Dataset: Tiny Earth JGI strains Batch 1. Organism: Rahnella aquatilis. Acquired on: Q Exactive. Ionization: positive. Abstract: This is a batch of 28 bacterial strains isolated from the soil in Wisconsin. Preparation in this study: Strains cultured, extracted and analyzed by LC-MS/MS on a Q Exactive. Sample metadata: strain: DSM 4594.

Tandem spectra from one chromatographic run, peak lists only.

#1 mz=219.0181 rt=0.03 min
* 98.9760	100
* 116.9865	53
* 134.9970	17
* 177.0347	16
* 177.0077	12
* 95.0499	5
* 141.0006	4
* 132.9587	4
* 191.9718	3
* 159.0238	3
* 158.9970	3
* 105.0453	3
* 150.9692	2
* 151.9562	2
* 131.0018	2

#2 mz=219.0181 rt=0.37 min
* 98.9761	100
* 116.9865	62
* 134.9971	23
* 177.0344	18
* 177.0079	16
* 141.0012	11
* 95.0497	4
* 132.9589	3
* 195.0180	3
* 77.0395	3
* 155.0820	2
* 191.9726	2
* 56.9658	2
* 105.1390	2
* 105.0456	2
* 195.2284	2

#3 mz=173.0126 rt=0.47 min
* 130.9823	100
* 159.0136	27
* 98.9760	17
* 116.9864	11
* 112.9916	10
* 116.9665	7
* 149.0125	6
* 154.9820	4
* 144.9980	4
* 134.9969	4
* 122.9424	4
* 155.0710	2

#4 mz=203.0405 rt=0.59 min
* 119.0195	100
* 161.0300	38
* 179.0406	28
* 101.0090	27
* 166.9499	26
* 160.9604	19
* 137.0300	15
* 142.9497	14
* 184.9606	11
* 124.9392	10
* 146.9948	7
* 189.0054	6
* 161.0409	6

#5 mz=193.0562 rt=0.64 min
* 119.0194	100
* 161.0299	86
* 179.0405	59
* 101.0090	30
* 137.0298	17
* 133.0350	7
* 143.0193	4
* 175.0457	3
* 132.9586	3
* 150.9692	2

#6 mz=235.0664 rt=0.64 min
* 161.0300	100
* 119.0195	73
* 179.0406	58
* 101.0090	25
* 137.0300	10
* 143.0193	7
* 203.0407	6
* 221.0514	6
* 175.0459	3
* 110.0718	2
* 133.0350	2

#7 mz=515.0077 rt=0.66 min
* 104.9929	100
* 186.9959	92
* 268.9991	70

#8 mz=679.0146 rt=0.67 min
* 268.9992	100
* 186.9960	83
* 104.9929	58
* 433.0059	13
* 351.0023	6

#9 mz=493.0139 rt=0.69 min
* 104.9929	100
* 247.0045	72
* 329.0079	28
* 186.9959	19
* 268.9991	4

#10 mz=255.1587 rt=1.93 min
* 196.1170	100
* 195.1136	20
* 195.1330	12
* 168.1218	6
* 238.1393	5
* 194.1295	2
* 70.0657	2

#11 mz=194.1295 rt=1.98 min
* 145.9666	100
* 194.1291	85
* 135.0446	71
* 132.9587	53
* 163.9772	49
* 98.9759	41
* 150.9694	40
* 133.9666	30
* 151.9699	18
* 120.0202	18
* 133.9621	17
* 162.0310	14
* 116.9867	11
* 149.0603	10
* 165.9561	9
* 176.1070	9
* 58.0661	8
* 88.9376	8
* 53.9895	7
* 92.0949	7
* 88.0586	6

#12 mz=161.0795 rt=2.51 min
* 161.0795	100
* 98.9761	27
* 116.9865	20
* 119.0195	16
* 134.9970	8
* 133.0846	5
* 101.0090	4
* 137.0301	3
* 56.9657	2
* 131.0689	1
* 119.0688	1
* 146.9743	1
* 118.0656	1
* 153.0074	1

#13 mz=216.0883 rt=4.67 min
* 158.0604	100
* 130.0656	15
* 159.0682	3

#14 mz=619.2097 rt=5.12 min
* 317.0817	100
* 359.0921	81
* 335.0920	35
* 341.1827	31
* 244.1297	18
* 377.1033	15
* 70.0660	15
* 299.0710	4
* 559.1896	3
* 511.4489	3
* 426.7204	3
* 251.1213	3
* 239.0860	3
* 609.1227	3
* 114.1054	3
* 462.1541	3
* 506.5187	3
* 213.0232	3
* 100.9597	2
* 607.5448	2
* 444.7759	2
* 104.0536	2
* 110.0715	2

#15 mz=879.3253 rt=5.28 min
* 359.0923	100
* 317.0814	65
* 335.0925	37
* 377.1019	16
* 559.1874	13
* 299.0717	4
* 359.0700	4
* 435.2100	3
* 585.0748	2
* 181.8326	2
* 377.7507	2
* 695.7388	2
* 853.4472	2
* 194.2437	2

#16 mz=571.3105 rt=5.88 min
* 230.1142	100
* 70.0660	44
* 215.1396	23
* 243.1346	12
* 72.0817	11
* 213.0874	9
* 133.0614	7
* 329.1824	5
* 197.1294	5
* 86.0970	5

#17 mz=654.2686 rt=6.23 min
* 654.2687	100
* 70.0660	35
* 244.1304	23
* 427.2563	14
* 314.1711	6
* 86.0972	5
* 295.0749	4
* 554.2487	4
* 245.1339	4
* 209.0385	4
* 375.2383	3
* 521.3248	3
* 187.0238	3
* 211.0537	3
* 537.2244	3
* 110.0722	3
* 566.1100	3
* 294.8535	3
* 318.0855	3
* 200.1393	3
* 97.9201	3
* 72.0819	2

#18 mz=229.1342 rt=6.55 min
* 181.0977	100
* 229.1341	38
* 70.0660	19
* 183.0923	6
* 125.0715	6
* 153.1026	2

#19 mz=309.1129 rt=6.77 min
* 98.9761	100
* 116.9865	52
* 70.0660	23
* 285.1133	18
* 309.1094	17
* 134.9969	14
* 86.0972	13
* 84.0817	12
* 303.1235	5
* 120.0813	5
* 72.0816	4
* 121.0655	4
* 262.8899	3
* 247.0835	3
* 217.0971	3
* 66.0297	3
* 142.9873	3

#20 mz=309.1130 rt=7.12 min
* 98.9760	100
* 116.9865	48
* 134.9969	13
* 285.1125	10
* 70.0660	9
* 309.1088	8
* 56.9657	5
* 303.1243	4

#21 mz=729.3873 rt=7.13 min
* 327.1235	100
* 98.9760	33
* 309.1127	23
* 345.1343	20
* 116.9865	11
* 70.0660	6
* 519.2512	6
* 285.1133	5
* 134.9970	4

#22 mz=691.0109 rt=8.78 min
* 213.1240	100
* 70.0660	21
* 201.1240	20
* 332.1646	12
* 173.1291	9
* 104.0535	6
* 116.0712	5
* 360.1928	4
* 120.0813	4
* 251.1222	3
* 287.1432	3
* 245.1291	3
* 428.2150	3
* 479.2340	3
* 451.2388	3
* 72.0816	2

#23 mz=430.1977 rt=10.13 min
* 72.0816	100
* 380.6640	55
* 70.0660	41
* 430.1984	31
* 381.1656	15
* 310.1609	15
* 55.0552	10
* 316.1428	9
* 84.0452	8
* 287.1580	7
* 229.1550	6
* 330.1395	5
* 423.1923	5
* 102.0557	4
* 98.0607	4
* 310.6619	3
* 86.0971	3
* 407.1965	3
* 261.1277	2
* 383.1970	2
* 365.6771	2
* 174.0587	2

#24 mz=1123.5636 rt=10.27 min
* 1123.5636	100
* 1106.5380	30
* 1034.5538	25
* 866.4628	18
* 1009.5208	12
* 865.4677	8
* 656.3265	5
* 1008.5325	5
* 359.2071	2
* 502.2513	2
* 861.4272	2
* 655.3226	2
* 374.2240	2
* 604.3309	1
* 306.3298	1
* 603.3259	1
* 349.6925	1
* 862.2766	1
* 393.1974	1
* 81.9306	1
* 94.9428	1
* 95.0634	1
* 93.9339	1

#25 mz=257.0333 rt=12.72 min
* 144.0447	100
* 227.0396	24
* 225.0433	24
* 225.0600	9
* 243.0175	8
* 229.0019	7
* 227.0226	6
* 229.0199	5
* 142.1232	2

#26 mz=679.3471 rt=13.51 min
* 269.1290	100
* 70.0660	94
* 338.1878	82
* 310.1924	65
* 366.1824	50
* 241.1343	30
* 314.1719	28
* 249.1235	26
* 463.2347	9
* 109.9638	7
* 221.1300	7
* 109.9080	7
* 474.2999	6
* 118.0186	6
* 77.9639	5
* 54.9373	5
* 52.9332	5

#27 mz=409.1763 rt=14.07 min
* 409.1762	100
* 70.0660	22
* 351.1455	15
* 229.1554	9
* 284.0672	3
* 379.1400	3
* 352.1488	3
* 86.0970	2
* 299.7806	2
* 178.1651	2
* 236.2093	2
* 128.0232	2
* 400.2377	2
* 126.1585	2
* 105.8468	2
* 359.1077	2
* 139.1268	1
* 183.8525	1
* 65.0493	1
* 52.9835	1

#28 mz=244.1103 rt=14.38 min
* 188.0477	100
* 244.1103	35
* 57.0709	13
* 112.0164	6

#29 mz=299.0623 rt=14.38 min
* 299.0622	100
* 285.0283	27
* 281.0518	7
* 268.9983	6
* 279.7793	6
* 135.8986	6
* 91.0582	5
* 258.9626	5
* 119.0468	5
* 59.9081	4

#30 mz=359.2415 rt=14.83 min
* 359.2415	100
* 327.2003	21
* 57.0708	12
* 91.0550	6
* 71.0864	5
* 85.1020	4
* 69.0709	3
* 219.7700	3
* 127.1353	3
* 124.1206	3
* 110.0736	2
* 119.0639	2
* 93.0375	2
* 50.0668	2
